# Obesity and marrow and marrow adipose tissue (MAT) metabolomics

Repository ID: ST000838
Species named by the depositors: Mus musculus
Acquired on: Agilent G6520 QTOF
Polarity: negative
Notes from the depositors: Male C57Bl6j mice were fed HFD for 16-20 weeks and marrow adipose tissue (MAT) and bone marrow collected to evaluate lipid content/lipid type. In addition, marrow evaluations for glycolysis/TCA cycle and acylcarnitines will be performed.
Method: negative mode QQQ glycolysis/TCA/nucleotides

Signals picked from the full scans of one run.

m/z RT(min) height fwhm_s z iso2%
515.291 21.65 1.7e3 15 - -
347.091 21.65 1.1e3 22 - -
532.321 21.65 1.0e3 15 - -
270.916 21.65 1.0e3 9 - -
620.022 21.67 1.2e3 10 1 -
502.269 21.67 1.1e3 32 - -
475.287 21.67 8.5e2 21 - -
515.284 21.68 1.5e3 21 - -
371.021 21.68 1.1e3 10 - -
326.023 21.68 9.8e2 32 - -
235.926 21.68 8.2e2 7 - -
160.843 21.70 2.0e3 28 - -
445.246 21.70 9.0e2 11 - -
435.284 21.70 9.0e2 35 - -
486.252 21.72 9.6e2 4 - -
419.212 21.72 9.1e2 10 - -
505.284 21.73 1.6e3 102 - -
447.272 21.73 1.2e3 32 - -
209.064 21.73 1.0e3 6 - -
367.889 21.73 8.0e2 29 - -
416.271 21.75 9.7e2 35 - -
352.861 21.76 1.1e3 109 - -
289.104 21.76 8.9e2 9 - -
424.563 21.78 1.2e3 15 2 -
348.877 21.78 8.7e2 8 - -
257.822 21.80 1.2e3 22 - -
255.826 21.80 1.1e3 9 - -
531.312 21.80 9.3e2 15 - -
248.047 21.83 1.0e3 17 - -
671.337 21.83 1.0e3 11 - -
472.254 21.83 9.8e2 31 - -
851.135 21.83 8.5e2 13 - -
253.019 21.86 1.1e3 7 - -
119.013 21.86 1.0e3 9 - -
309.103 21.90 1.7e3 111 1 -
256.238 21.90 1.3e3 56 - -
418.235 21.90 8.2e2 10 - -
405.560 21.93 9.2e2 11 - -
197.041 21.95 1.5e3 42 - -
325.520 21.96 1.5e3 8 - -
512.520 21.96 8.1e2 10 2 -
890.071 21.98 2.1e3 11 1 -
852.085 21.98 2.0e3 10 1 -
407.552 21.98 1.5e3 11 - -
541.503 21.98 1.3e3 10 2 -
910.045 21.98 1.1e3 10 1 -
728.156 21.98 1.1e3 10 1 -
816.109 21.98 1.0e3 11 1 -
456.835 21.98 8.7e2 17 - -
520.523 21.98 8.3e2 11 - -
502.514 22.00 2.1e3 9 2 -
194.909 22.00 1.2e3 27 - -
529.529 22.00 1.1e3 9 2 -
291.089 22.00 9.9e2 9 - -
827.097 22.00 8.8e2 9 2 -
846.074 22.01 1.8e3 12 1 42
134.048 22.01 1.5e3 9 - -
473.528 22.01 1.2e3 12 - -
453.538 22.03 1.9e3 11 2 -
534.811 22.03 9.1e2 16 - -
248.044 22.03 8.4e2 19 - -
463.525 22.03 8.2e2 11 - -
415.547 22.05 9.3e2 8 - -
233.061 22.08 9.6e2 10 - -
347.088 22.10 8.8e2 10 - -
419.215 22.10 8.5e2 8 - -
250.980 22.11 1.4e3 10 - -
253.022 22.11 9.3e2 6 - -
403.001 22.11 8.1e2 11 - -
284.270 22.13 1.1e3 39 - -
532.321 22.15 1.1e3 24 - -
465.005 22.18 9.0e2 11 - -
418.236 22.20 8.8e2 12 - -
501.987 22.21 1.3e3 11 1 -
885.046 22.21 1.3e3 7 1 -
177.041 22.21 9.5e2 9 - -
477.267 22.21 9.3e2 20 - -
499.980 22.21 9.3e2 9 - -
362.054 22.21 8.9e2 13 - -
194.912 22.21 8.5e2 13 - -
501.981 22.23 1.3e3 10 1 -
502.270 22.23 1.1e3 20 - -
541.982 22.23 8.8e2 10 - -
546.323 22.31 8.9e2 13 - -
637.352 22.35 1.1e3 7 - -
419.220 22.35 9.1e2 9 - -
475.286 22.35 8.5e2 20 - -
440.877 22.36 1.1e3 36 - -
581.365 22.36 8.1e2 31 - -
195.813 22.38 1.3e3 62 - -
255.825 22.38 1.1e3 78 - -
299.823 22.38 9.1e2 53 - -
491.277 22.39 9.7e2 11 - -
341.034 22.39 8.5e2 80 - -
257.822 22.41 1.1e3 27 - -
347.088 22.43 9.5e2 13 - -
268.904 22.44 1.9e3 97 - -
504.299 22.44 1.6e3 45 - -
162.840 22.44 1.6e3 84 - -
529.295 22.44 1.6e3 50 - -
253.018 22.46 1.0e3 20 - -
531.306 22.48 1.2e3 54 - -
274.054 22.49 1.7e3 82 - -
490.286 22.49 1.5e3 67 - -
477.270 22.49 1.4e3 70 - -
119.019 22.49 1.2e3 31 - -
506.300 22.49 8.6e2 50 - -
238.979 22.49 8.1e2 8 - -
294.892 22.51 1.5e3 71 1 -
418.233 22.51 1.3e3 72 - -
260.922 22.51 1.1e3 35 - -
208.073 22.51 1.1e3 31 - -
346.880 22.53 1.6e3 86 - -
134.896 22.53 1.1e3 7 - -
316.067 22.53 1.0e3 31 - -
249.978 22.53 8.6e2 16 - -
491.270 22.54 1.1e3 7 - -
329.095 22.54 1.0e3 19 - -
673.347 22.54 9.5e2 67 - -
514.296 22.54 8.5e2 27 - -
276.051 22.54 8.4e2 75 - -
517.284 22.56 1.4e3 82 - -
486.257 22.58 1.2e3 62 - -
160.843 22.59 1.9e3 87 - -
388.134 22.61 1.1e3 33 - -
331.926 22.61 9.3e2 16 - -
532.320 22.63 1.0e3 31 - -
445.250 22.63 9.1e2 23 - -
727.364 22.63 8.0e2 95 - -
257.823 22.64 1.2e3 16 - -
288.069 22.64 8.0e2 36 - -
233.062 22.66 1.1e3 27 - -
447.271 22.68 1.1e3 82 - -
116.964 22.68 8.1e2 15 - -
197.809 22.69 1.6e3 89 - -
347.092 22.69 1.2e3 19 - -
472.253 22.69 1.1e3 42 - -
637.350 22.69 8.5e2 23 - -
134.895 22.71 9.5e2 76 - -
637.342 22.71 9.0e2 26 - -
419.216 22.73 9.7e2 33 - -
372.972 22.73 8.5e2 43 - -
474.248 22.73 8.1e2 7 - -
212.932 22.74 1.3e3 236 - -
119.014 22.76 9.3e2 9 - -
475.287 22.76 9.2e2 6 - -
316.063 22.78 1.0e3 13 - -
294.991 22.78 8.4e2 9 - -
249.975 22.78 8.2e2 50 - -
214.919 22.78 8.0e2 7 - -
119.017 22.79 1.2e3 19 - -
275.108 22.79 8.6e2 34 - -
448.007 22.81 2.1e3 10 - -
184.988 22.81 1.0e3 8 - -
134.049 22.81 9.8e2 9 - -
193.054 22.81 8.0e2 5 - -
209.066 22.83 1.1e3 52 - -
395.869 22.84 8.9e2 7 - -
257.819 22.84 8.3e2 8 - -
389.120 22.88 8.2e2 9 - -
304.064 22.88 8.1e2 43 - -
275.222 22.89 9.1e2 30 - -
697.362 22.91 8.9e2 11 - -
699.362 22.91 8.8e2 16 1 -
326.026 22.91 8.1e2 18 - -
434.299 22.93 1.2e3 60 - -
446.245 22.93 1.1e3 17 - -
347.089 22.93 9.3e2 25 - -
416.272 22.93 8.9e2 45 - -
490.284 22.94 1.4e3 56 - -
449.293 22.94 1.3e3 35 - -
397.867 22.94 1.1e3 149 - -
214.916 22.94 9.7e2 63 - -
485.269 22.94 9.6e2 73 - -
371.872 22.94 9.1e2 82 - -
532.315 22.94 8.6e2 18 - -
253.021 22.96 1.1e3 31 - -
445.240 22.96 8.8e2 12 - -
546.319 22.98 8.4e2 40 - -
316.068 22.99 8.3e2 13 - -
697.352 22.99 8.3e2 48 1 -
531.310 23.01 8.7e2 11 - -
474.254 23.01 7.9e2 11 - -
329.092 23.02 9.8e2 23 - -
491.272 23.04 1.0e3 84 - -
233.062 23.06 1.1e3 26 - -
516.288 23.07 8.8e2 12 - -
435.285 23.07 7.9e2 15 - -
638.035 23.09 1.1e3 88 - -
514.292 23.09 8.5e2 48 - -
188.983 23.09 8.2e2 60 - -
499.284 23.12 9.0e2 33 - -
316.066 23.12 8.9e2 31 - -
367.889 23.14 9.5e2 135 - -
348.882 23.16 9.6e2 27 - -
472.252 23.16 9.3e2 18 - -
372.868 23.16 8.4e2 128 - -
412.826 23.16 8.1e2 36 - -
119.017 23.17 1.2e3 19 - -
329.095 23.17 9.6e2 36 - -
199.807 23.19 9.1e2 86 - -
531.301 23.19 8.5e2 20 - -
446.238 23.21 9.5e2 8 - -
339.027 23.22 1.9e3 21 - -
402.999 23.22 1.3e3 85 - -
326.022 23.22 9.1e2 5 - -
352.858 23.26 9.5e2 9 - -
464.272 23.26 8.7e2 54 - -
517.281 23.27 1.1e3 32 1 -
329.926 23.27 1.0e3 47 - -
235.925 23.27 9.6e2 49 - -
532.321 23.27 8.7e2 17 - -
486.255 23.29 1.0e3 108 - -
408.284 23.29 9.5e2 81 - -
270.901 23.29 8.4e2 11 - -
260.922 23.31 1.3e3 39 - -
446.242 23.34 1.1e3 31 - -
297.826 23.34 8.9e2 13 - -
499.277 23.34 8.4e2 21 - -
416.272 23.36 9.5e2 89 - -
445.239 23.36 8.1e2 16 - -
331.922 23.39 1.5e3 68 - -
195.812 23.39 1.1e3 33 - -
439.878 23.39 1.0e3 50 - -
250.983 23.39 9.0e2 28 - -
388.138 23.39 8.5e2 11 - -
505.284 23.41 1.3e3 54 - -
419.218 23.41 8.5e2 42 - -
214.918 23.42 8.9e2 33 - -
256.241 23.44 8.8e2 5 - -
502.267 23.46 1.0e3 51 - -
339.032 23.47 1.5e3 15 - -
331.103 23.49 8.0e2 13 - -
434.300 23.51 1.0e3 45 - -
256.238 23.52 9.9e2 15 - -
329.927 23.52 9.7e2 23 - -
531.305 23.52 8.5e2 7 - -
261.059 23.54 1.3e3 116 - -
477.268 23.54 1.2e3 67 - -
472.252 23.54 1.1e3 24 - -
214.916 23.54 8.2e2 41 - -
331.099 23.56 8.3e2 11 - -
532.317 23.57 9.4e2 47 - -
209.065 23.57 9.0e2 13 - -
356.997 23.61 8.7e2 111 - -
188.983 23.61 8.5e2 47 - -
352.860 23.62 1.2e3 92 - -
119.016 23.64 1.1e3 26 - -
549.951 23.67 8.0e2 11 - -
521.009 23.72 1.2e3 13 - -
197.041 23.72 8.6e2 28 - -
565.957 23.74 1.5e3 13 - -
372.972 23.74 1.1e3 20 - -
291.092 23.74 9.8e2 12 - -
380.910 23.77 9.2e2 6 - -
490.282 23.79 1.3e3 44 - -
449.293 23.79 1.1e3 80 - -
397.870 23.84 1.3e3 9 - -
248.045 23.85 8.7e2 24 - -
475.293 23.85 8.5e2 8 - -
329.089 23.85 7.9e2 15 - -
530.319 23.87 1.3e3 6 - -
505.287 23.87 1.2e3 11 - -
284.269 23.87 1.2e3 43 - -
119.021 23.89 8.8e2 8 - -
517.284 23.95 9.4e2 32 1 -
174.061 23.95 8.1e2 31 - -
505.279 24.00 1.2e3 12 - -
238.981 24.00 1.0e3 55 - -
230.918 24.00 9.1e2 92 - -
447.272 24.02 8.0e2 20 - -
339.026 24.05 1.6e3 16 - -
530.322 24.05 1.4e3 36 - -
515.290 24.05 1.2e3 10 - -
209.065 24.05 8.4e2 20 - -
294.891 24.07 1.3e3 138 - -
253.022 24.09 1.1e3 17 - -
356.999 24.09 8.5e2 20 - -
250.980 24.09 8.0e2 10 - -
297.824 24.10 9.1e2 42 - -
388.133 24.12 9.1e2 25 - -
331.922 24.15 1.3e3 41 - -
180.991 24.15 1.1e3 80 - -
456.831 24.15 9.0e2 28 - -
248.048 24.17 8.9e2 11 - -
491.275 24.20 7.9e2 18 - -
504.299 24.22 1.1e3 34 - -
256.239 24.24 1.1e3 79 - -
505.282 24.24 1.0e3 93 - -
380.906 24.25 8.6e2 5 - -
329.095 24.27 8.2e2 43 - -
235.925 24.29 1.1e3 31 - -
435.285 24.30 8.3e2 20 - -
261.058 24.32 1.1e3 26 - -
255.824 24.32 7.9e2 28 - -
268.904 24.33 1.4e3 26 - -
238.983 24.35 8.9e2 6 - -
235.925 24.35 8.8e2 71 - -
515.286 24.38 1.1e3 119 - -
253.021 24.38 9.0e2 10 - -
119.017 24.40 1.1e3 44 - -
356.996 24.43 9.3e2 49 - -
309.104 24.45 1.1e3 95 - -
238.980 24.45 9.6e2 75 - -
339.031 24.47 9.3e2 7 - -
343.997 24.48 1.2e3 18 - -
534.811 24.48 1.1e3 45 1 39
544.967 24.48 9.6e2 10 - -
581.951 24.52 1.7e3 12 1 -
563.944 24.52 1.1e3 12 - -
168.990 24.52 8.4e2 18 - -
372.973 24.53 1.2e3 31 - -
446.243 24.53 8.3e2 8 - -
233.062 24.55 9.9e2 11 - -
456.835 24.57 9.5e2 53 1 -
177.043 24.57 9.5e2 53 - -
214.916 24.58 9.1e2 23 - -
635.365 24.58 8.4e2 7 - -
339.034 24.60 9.7e2 9 - -
338.975 24.60 9.2e2 11 - -
444.867 24.68 8.2e2 16 - -
530.317 24.70 1.0e3 39 - -
472.251 24.70 8.4e2 27 - -
195.811 24.73 8.1e2 93 - -
367.886 24.78 8.0e2 14 - -
490.282 24.82 9.0e2 18 - -
517.282 24.82 8.1e2 41 - -
256.236 24.83 1.2e3 9 - -
297.823 24.85 8.7e2 37 - -
343.999 24.87 8.2e2 22 - -
412.826 24.88 1.0e3 22 - -
395.871 24.92 1.4e3 120 - -
473.271 24.92 9.5e2 18 - -
309.103 24.95 8.5e2 42 - -
290.906 24.96 1.6e3 9 - -
327.019 24.98 1.1e3 12 - -
490.284 24.98 8.3e2 83 - -
371.870 25.00 8.6e2 61 - -
338.978 25.05 1.1e3 7 - -
518.853 25.05 8.4e2 133 - -
367.889 25.06 8.9e2 114 - -
418.234 25.08 8.6e2 40 - -
248.045 25.10 9.4e2 27 - -
193.055 25.10 8.2e2 39 - -
446.243 25.11 8.4e2 38 - -
578.820 25.15 9.6e2 125 - -
290.909 25.18 1.8e3 118 - -
339.033 25.20 1.3e3 16 - -
327.018 25.20 9.6e2 11 - -
248.048 25.20 8.8e2 22 - -
250.982 25.20 7.9e2 12 - -
261.059 25.21 1.1e3 56 - -
530.321 25.21 8.5e2 8 - -
331.921 25.25 1.5e3 67 - -
439.879 25.26 9.0e2 173 - -
253.024 25.30 9.7e2 17 - -
530.317 25.33 9.8e2 7 - -
456.834 25.35 1.0e3 99 - -
309.104 25.35 9.9e2 39 - -
346.879 25.36 1.2e3 91 - -
261.057 25.36 1.1e3 25 - -
500.842 25.36 9.7e2 151 1 -
248.046 25.45 1.0e3 46 - -
513.293 25.45 8.3e2 11 - -
446.245 25.48 8.0e2 24 - -
473.274 25.50 1.1e3 24 - -
233.061 25.51 1.1e3 31 - -
343.999 25.53 8.1e2 52 - -
518.853 25.55 1.1e3 101 - -
765.102 25.55 1.1e3 12 2 -
214.916 25.55 9.4e2 42 - -
398.866 25.58 1.5e3 183 - -
173.076 25.58 8.9e2 171 - -
430.838 25.59 9.2e2 109 - -
371.875 25.59 8.7e2 22 - -
177.043 25.61 1.1e3 39 - -
475.845 25.64 9.7e2 135 - -
352.860 25.66 1.3e3 185 - -
365.892 25.68 2.0e3 280 - -
327.017 25.68 1.1e3 19 - -
119.015 25.69 9.8e2 19 - -
331.922 25.71 1.4e3 118 - -
339.034 25.71 1.2e3 25 - -
440.875 25.73 1.9e3 218 - -
238.981 25.73 8.4e2 30 - -
289.104 25.73 8.2e2 8 - -
442.870 25.78 1.7e3 274 - -
395.871 25.78 1.5e3 111 - -
534.812 25.78 1.1e3 92 - -
441.876 25.78 7.9e2 99 - -
253.021 25.83 1.3e3 102 - -
119.014 25.84 1.2e3 6 - -
261.059 25.84 1.1e3 22 - -
275.108 25.84 9.6e2 10 - -
329.925 25.86 1.4e3 87 - -
356.997 25.86 1.0e3 68 - -
214.916 25.86 1.0e3 100 - -
248.049 25.88 8.4e2 15 - -
476.844 25.88 8.0e2 45 - -
194.935 25.93 8.1e2 29 - -
